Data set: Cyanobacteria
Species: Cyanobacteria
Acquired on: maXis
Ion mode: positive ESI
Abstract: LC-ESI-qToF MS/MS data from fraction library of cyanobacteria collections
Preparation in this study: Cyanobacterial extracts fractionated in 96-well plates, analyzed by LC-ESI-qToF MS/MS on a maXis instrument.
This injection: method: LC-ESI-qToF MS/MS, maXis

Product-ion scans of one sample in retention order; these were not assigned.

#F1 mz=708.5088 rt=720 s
151.153		10
158.967		9
162.112		12
173.823		12
226.948		23
236.148		25
236.181		9
268.831		9
383.137		10
428.333		10
439.201		22
440.207		22
441.236		9
446.341		22
453.791		9
474.370		18
494.560		13
495.264		82
496.266		38
497.269		11
500.390		29
551.322		42
552.333		21
573.739		9
607.385		30
608.399		9
619.496		15
620.404		10
620.488		11
637.398		9
663.451		100
664.450		28
665.454		10
705.802		10
706.547		15
708.510		94

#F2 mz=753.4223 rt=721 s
94.064		7
163.114		7
226.950		23
243.930		8
261.149		6
299.120		6
347.948		6
388.854		7
411.361		7
430.910		15
472.348		6
488.387		6
512.410		9
529.394		7
566.876		7
621.418		5
671.508		5
671.752		6
681.818		7
685.433		100
686.432		42
686.620		7
687.433		24
688.444		5
688.819		7
690.637		6
703.461		7
726.445		8
738.484		7
749.483		8
750.511		6
750.624		10
751.438		6
751.552		11
751.633		16
753.413		15

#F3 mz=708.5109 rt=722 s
226.951		8
236.150		4
336.923		5
347.240		3
430.910		3
439.206		15
440.209		6
446.351		11
474.385		4
475.376		3
482.374		4
495.266		57
496.268		17
497.266		4
500.395		4
501.401		4
502.928		4
519.071		3
551.328		32
552.331		15
553.344		3
566.882		4
607.393		15
608.394		5
642.422		5
663.454		84
664.455		47
665.458		11
705.417		4
705.489		5
705.737		3
706.398		5
706.481		7
706.555		18
706.647		4
708.513		100

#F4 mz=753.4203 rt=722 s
158.964		5
166.154		6
226.950		7
237.150		4
262.149		4
311.930		4
331.245		4
359.181		4
417.970		4
420.933		6
423.764		5
498.381		4
512.377		4
524.827		4
566.900		5
630.737		4
645.422		4
647.537		4
685.435		100
685.532		4
686.440		44
686.533		4
687.453		12
687.785		4
688.600		6
688.661		6
691.512		4
702.894		5
712.383		4
738.115		4
749.506		5
750.614		5
750.763		4
751.561		4
751.657		4
753.424		13

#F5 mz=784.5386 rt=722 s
118.123		34
119.126		16
122.094		80
123.093		36
124.087		42
125.115		11
174.957		13
226.950		22
236.152		19
242.934		10
352.805		9
354.257		11
395.311		10
430.910		10
474.369		11
484.396		13
500.390		19
502.409		28
513.242		10
522.381		25
566.889		12
609.431		19
635.078		11
663.459		12
685.434		100
686.435		53
686.669		12
687.442		11
695.517		12
699.553		11
700.553		13
703.448		11
781.582		11
781.713		23
782.493		12
782.713		12

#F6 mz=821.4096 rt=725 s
135.134		7
143.099		5
156.185		6
161.147		10
161.166		9
162.179		7
227.010		14
228.008		6
240.063		6
329.331		6
337.342		8
371.274		6
376.338		5
415.434		5
447.021		7
453.467		5
621.615		5
684.184		5
685.608		100
685.710		6
686.501		7
686.610		40
687.239		5
687.622		7
703.054		5
716.681		7
726.638		6
761.802		6
762.951		6
771.320		8
773.655		5
809.722		6
817.928		4
819.890		5

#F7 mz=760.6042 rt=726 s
100.126		9
227.064		35
236.276		14
335.115		7
363.105		15
376.438		9
391.483		13
417.507		10
423.097		13
431.134		14
439.430		8
440.433		8
499.141		8
522.604		9
523.644		10
552.683		9
553.729		8
559.150		8
625.153		7
627.162		9
663.785		18
664.789		14
671.875		9
673.877		100
674.882		51
675.884		25
676.873		10
685.781		22
686.790		10
686.921		14
687.924		14
690.990		7
725.742		11
756.892		12
758.067		13
758.973		20

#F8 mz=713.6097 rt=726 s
144.177		21
145.179		18
146.194		23
159.046		21
219.026		22
227.066		55
229.068		22
236.270		68
237.288		25
295.370		20
305.330		18
364.122		23
376.445		20
389.068		21
439.426		20
440.433		27
451.185		22
478.881		18
495.510		31
496.517		50
497.521		33
502.666		23
515.117		18
541.620		20
553.614		34
555.524		21
608.702		34
609.694		20
646.831		21
664.781		36
665.799		38
680.358		19
709.886		22
710.955		100
711.945		80
712.013		26

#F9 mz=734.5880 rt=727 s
144.175		14
159.046		30
175.027		12
200.236		14
222.223		19
227.067		100
236.268		79
257.094		15
295.086		12
363.114		12
417.512		19
431.130		47
452.514		12
464.119		12
472.498		12
496.532		12
498.686		14
499.159		24
501.651		23
620.755		11
637.233		12
645.837		21
646.833		19
647.850		27
648.852		16
658.868		17
659.861		16
660.886		16
731.929		13
732.942		43

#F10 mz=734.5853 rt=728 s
157.071		11
159.045		25
160.180		13
179.077		13
200.232		13
227.068		54
228.074		12
236.269		100
237.271		12
269.093		11
295.098		11
363.116		47
407.103		13
421.036		11
431.128		49
475.264		14
491.030		11
500.177		12
501.650		42
645.829		40
646.839		25
647.851		34
648.856		37
649.856		15
652.245		11
660.894		20
663.779		11
667.377		11
688.896		14
732.947		46
733.021		17

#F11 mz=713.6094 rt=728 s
136.105		17
146.192		31
159.043		31
215.035		14
217.033		15
227.071		35
236.270		100
237.276		17
243.293		15
251.292		16
263.017		16
330.340		17
363.114		28
376.430		25
380.112		16
431.126		23
440.451		14
475.559		13
485.680		17
496.521		14
497.549		15
502.675		16
504.652		14
552.657		16
567.175		13
609.710		13
626.877		17
632.802		13
664.804		24
665.810		20
689.847		15
709.872		20
709.925		13
710.834		14
710.953		76
711.957		58

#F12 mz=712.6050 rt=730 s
117.151		12
136.101		11
144.177		10
146.191		10
227.065		32
236.265		52
237.283		10
295.087		10
363.107		10
376.429		11
428.504		11
431.128		16
474.526		11
495.509		10
496.512		24
557.864		10
642.741		16
654.550		13
663.268		11
663.786		23
664.780		19
708.870		15
709.860		26
709.973		11
710.877		13
710.946		100

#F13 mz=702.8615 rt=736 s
90.997		3
159.002		34
204.193		4
227.008		45
228.017		6
230.015		3
294.038		3
295.009		3
296.988		3
347.327		8
363.013		37
364.016		3
377.347		3
379.325		4
404.407		3
419.448		3
422.388		4
431.019		100
432.023		12
433.016		3
499.023		20
567.020		20
568.025		4
569.036		4
584.618		3
619.650		3
620.674		3
623.705		3
632.594		6
635.025		8
637.557		3
683.787		3
699.770		4
699.842		8
700.874		3
700.993		3

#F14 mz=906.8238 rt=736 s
77.920		9
155.142		9
200.994		8
227.005		100
229.010		9
231.039		8
266.030		9
292.937		9
295.008		14
323.219		8
363.011		32
363.267		11
364.017		9
369.244		9
369.382		9
405.036		8
431.018		28
431.387		8
433.042		10
499.032		20
520.372		8
540.210		9
568.036		8
628.357		10
634.735		12
635.022		36
638.080		9
703.036		35
704.047		8
737.040		8
771.033		14
789.669		8
811.885		9
839.028		12
840.690		8
863.564		8

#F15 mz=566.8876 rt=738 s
58.082		5
91.001		5
159.001		50
164.960		5
227.006		100
228.018		11
253.095		8
295.008		25
296.026		5
298.009		5
298.992		5
299.030		6
340.274		6
363.017		64
363.257		5
364.018		16
365.024		3
430.967		5
431.021		34
432.032		8
466.554		5
499.023		5
518.523		5
520.712		6
521.700		4
529.486		6
552.940		5
563.592		5
563.644		5
564.472		5
564.739		14

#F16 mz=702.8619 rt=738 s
159.005		18
227.007		75
228.013		5
229.024		5
263.201		7
283.285		7
295.009		8
301.241		5
347.321		6
348.344		5
363.014		26
364.023		6
376.348		6
379.322		5
422.390		6
431.018		100
432.021		8
466.654		5
493.517		5
499.027		18
500.023		5
502.048		6
545.215		6
567.023		11
568.031		10
619.642		7
620.644		5
629.073		6
633.650		6
634.723		5
635.032		6
657.684		7
658.685		6
663.616		5
699.710		5
699.839		7

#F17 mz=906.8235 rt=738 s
159.004		18
175.994		7
200.995		7
227.007		100
228.005		11
249.064		7
260.097		9
267.015		9
295.010		15
363.015		27
392.185		7
403.309		7
431.016		15
489.008		10
495.526		8
499.021		9
500.031		8
500.519		7
502.994		7
530.430		8
534.348		7
547.398		8
567.032		22
575.487		9
602.368		8
635.034		35
664.656		9
687.610		7
703.033		19
706.722		7
727.766		7
749.977		8
771.041		16
774.043		7
838.909		11
839.043		17

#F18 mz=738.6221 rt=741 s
144.139		11
162.152		6
165.171		2
218.201		3
227.010		7
236.208		47
237.215		6
325.363		3
363.021		5
376.343		3
396.422		4
431.019		7
439.504		4
446.459		3
456.482		18
457.487		7
466.659		4
472.477		3
474.498		55
474.570		3
475.504		19
476.507		5
482.506		20
483.508		6
500.434		3
500.521		100
501.524		28
502.531		5
528.556		4
529.560		4
647.687		8
648.695		3
734.683		3
734.774		4
736.677		5
736.790		9

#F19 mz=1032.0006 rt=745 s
98.978		4
140.108		4
158.118		8
181.155		4
226.951		13
289.053		4
302.985		4
338.267		36
339.274		6
340.279		4
352.901		4
362.920		8
369.001		4
374.839		4
379.237		5
430.906		10
431.802		4
436.904		4
466.356		5
466.533		100
467.537		31
468.541		9
537.523		4
570.851		5
583.287		4
588.447		4
589.471		7
607.436		4
673.535		5
723.549		4
755.732		4
760.599		10
761.604		10
803.801		5
804.801		4
1031.992		5

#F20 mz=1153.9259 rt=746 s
67.950		6
158.114		9
205.068		6
226.948		10
338.269		68
339.270		22
360.250		100
361.253		23
364.937		7
378.259		7
472.899		6
494.566		13
546.266		6
588.456		90
588.548		8
589.459		37
589.611		6
590.461		21
623.270		6
700.574		7
702.852		7
723.554		10
770.732		8
785.667		6
805.128		7
809.290		8
811.464		7
829.343		7
880.831		6
888.362		6
955.467		7
1051.662		6
1085.040		7
1103.753		6
1152.079		6
1153.925		19

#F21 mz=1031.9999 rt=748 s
140.106		7
158.116		7
209.023		7
216.920		7
226.949		22
228.160		7
294.937		11
304.974		7
305.230		7
338.263		23
339.270		10
420.896		7
430.933		9
434.886		7
465.307		8
466.533		100
466.656		7
467.534		31
468.536		9
472.950		8
562.389		7
673.540		7
674.536		9
702.861		7
733.599		7
760.609		20
761.606		14
795.526		7
803.790		9
848.364		7
918.095		8
940.830		7
966.720		8
967.710		7
1028.759		8
1031.996		10

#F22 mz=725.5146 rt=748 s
146.095		8
174.935		7
175.149		7
226.947		7
227.950		11
230.931		6
294.943		9
320.858		6
322.850		7
341.199		7
362.927		8
406.243		7
414.954		7
443.304		7
452.288		6
468.537		6
469.272		24
470.271		8
498.315		12
499.905		6
515.899		7
556.852		7
588.459		10
608.864		7
634.549		7
636.466		6
658.606		7
685.430		100
686.432		54
687.433		20
703.472		7
710.432		7
721.438		7
722.460		7
723.482		7
725.514		59

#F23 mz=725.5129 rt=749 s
127.046		6
129.950		7
158.966		10
209.231		6
226.947		8
236.149		6
252.882		7
256.949		6
273.145		7
313.261		6
360.249		7
397.286		6
430.918		6
434.866		6
435.190		6
447.887		5
460.364		6
461.399		6
469.281		9
497.302		7
504.900		6
518.990		8
519.435		6
533.261		7
592.838		7
596.370		6
657.029		6
660.779		8
685.437		100
686.217		6
686.439		35
687.430		18
721.450		7
722.671		8
723.767		6
725.518		81

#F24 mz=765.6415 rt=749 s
158.962		16
195.004		15
208.943		10
226.951		69
236.151		19
237.156		9
294.941		13
343.754		9
362.919		14
391.279		9
392.282		11
430.917		29
431.920		9
474.456		10
475.432		9
482.383		12
496.868		9
498.905		27
500.395		100
501.397		23
556.869		13
566.889		15
626.850		9
634.869		14
674.537		46
675.544		23
676.540		11
688.518		9
702.871		13
722.439		9
761.611		49
762.619		48
763.515		11
763.623		19
763.701		13
765.641		83

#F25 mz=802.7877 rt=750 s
123.938		8
136.113		11
146.118		8
158.965		10
226.951		100
236.149		9
244.965		8
263.049		8
307.117		11
326.895		8
362.928		13
366.899		8
397.238		9
430.917		26
437.884		8
438.247		11
498.900		23
499.902		12
548.331		8
550.503		9
566.889		20
592.861		8
634.875		11
646.491		9
647.521		10
647.564		8
670.144		8
697.940		8
712.581		8
716.396		9
732.461		12
734.582		11
737.495		8
799.637		13
800.046		10
800.645		8
